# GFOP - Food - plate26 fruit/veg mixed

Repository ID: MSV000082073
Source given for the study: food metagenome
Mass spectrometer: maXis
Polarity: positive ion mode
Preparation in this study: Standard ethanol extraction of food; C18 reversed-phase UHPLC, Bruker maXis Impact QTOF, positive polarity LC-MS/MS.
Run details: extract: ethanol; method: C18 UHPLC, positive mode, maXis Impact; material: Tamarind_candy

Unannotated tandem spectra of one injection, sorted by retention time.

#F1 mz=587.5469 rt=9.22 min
587.4205 5
587.5484 100

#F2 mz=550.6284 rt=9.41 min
529.4744 5
547.4929 11
548.4907 5
550.6304 100

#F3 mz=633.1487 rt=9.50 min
149.0442 4
223.0643 6
224.0645 6
225.0554 6
283.0507 4
285.0078 6
287.0055 4
299.0597 8
300.0640 3
301.0584 7
355.0703 9
356.0713 9
357.0681 19
358.0703 4
361.0252 5
371.1010 4
373.0997 7
633.1500 100

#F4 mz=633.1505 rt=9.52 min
223.0644 11
224.0635 4
225.0560 7
226.0475 4
266.9987 3
285.0103 3
287.0065 4
299.0651 5
300.0618 4
301.0641 6
355.0714 9
356.0727 6
357.0692 14
358.0723 5
359.0635 3
361.0249 5
372.1026 3
633.1513 100

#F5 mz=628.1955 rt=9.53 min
149.0448 11
167.0552 11
223.0647 64
224.0642 15
225.0435 23
266.9972 17
281.0490 25
285.0123 37
286.0120 14
299.0629 62
300.0654 22
355.0705 100
356.0716 35
357.0688 23
359.0316 27
371.1002 18
372.1075 11
429.0876 20

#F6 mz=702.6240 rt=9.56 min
105.0724 3
131.0853 3
313.2758 3
355.3000 8
356.3002 2
367.2991 3
384.3270 100
385.3297 25
386.3326 5
401.3530 53
402.3548 14
403.3622 2
575.5043 29
576.5068 12
577.5157 4
665.5981 31
666.6029 18
667.6043 4

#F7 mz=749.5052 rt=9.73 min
148.9975 67
171.0046 6
184.0761 13
301.1480 8
413.2696 100
414.2732 30
415.2702 7
467.2533 8
599.4966 7
601.5252 14
602.5162 10
621.4921 17
622.4883 8
623.4992 47
624.5172 10
746.4819 7
747.4951 21
749.5045 42

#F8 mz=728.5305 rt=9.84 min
105.0705 4
121.1019 6
123.1199 5
137.1329 5
183.0432 16
184.0739 6
245.2240 5
263.2404 9
265.2506 8
284.8300 4
337.2786 15
339.2936 10
599.5051 40
600.5081 21
601.5193 100
602.5199 38
603.5270 7
725.5018 7

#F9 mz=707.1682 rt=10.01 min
223.0651 7
224.0625 3
225.0597 4
285.0098 5
287.0046 3
299.0627 6
300.0650 4
301.0620 2
355.0707 7
356.0713 5
357.0688 10
358.0711 4
359.0313 3
360.0330 3
361.0278 4
373.0999 3
431.0887 3
707.1678 100

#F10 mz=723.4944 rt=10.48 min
148.9978 100
183.0429 7
263.2368 7
337.2784 10
339.2898 9
443.2581 9
467.2497 10
575.5031 44
576.5042 12
595.4736 9
597.4838 51
598.4890 30
599.4973 35
600.5098 10
601.5210 37
602.5176 8
721.4867 9
723.4913 67

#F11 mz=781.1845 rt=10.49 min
184.0723 28
185.0775 4
223.0654 9
225.0625 7
286.0094 6
299.0641 6
300.0625 8
301.0663 4
355.0696 14
356.0700 13
357.0696 12
358.0729 5
359.0255 4
361.0285 6
372.1023 5
430.0949 4
431.0899 6
781.1879 100

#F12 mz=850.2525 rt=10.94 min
223.0633 22
281.0523 14
285.0097 15
297.0811 12
299.0615 30
341.0185 8
355.0703 100
356.0706 35
357.0702 20
359.0283 25
360.0268 10
371.1015 38
372.1008 12
373.0864 8
429.0907 25
430.0891 16
445.1221 13
446.1186 8
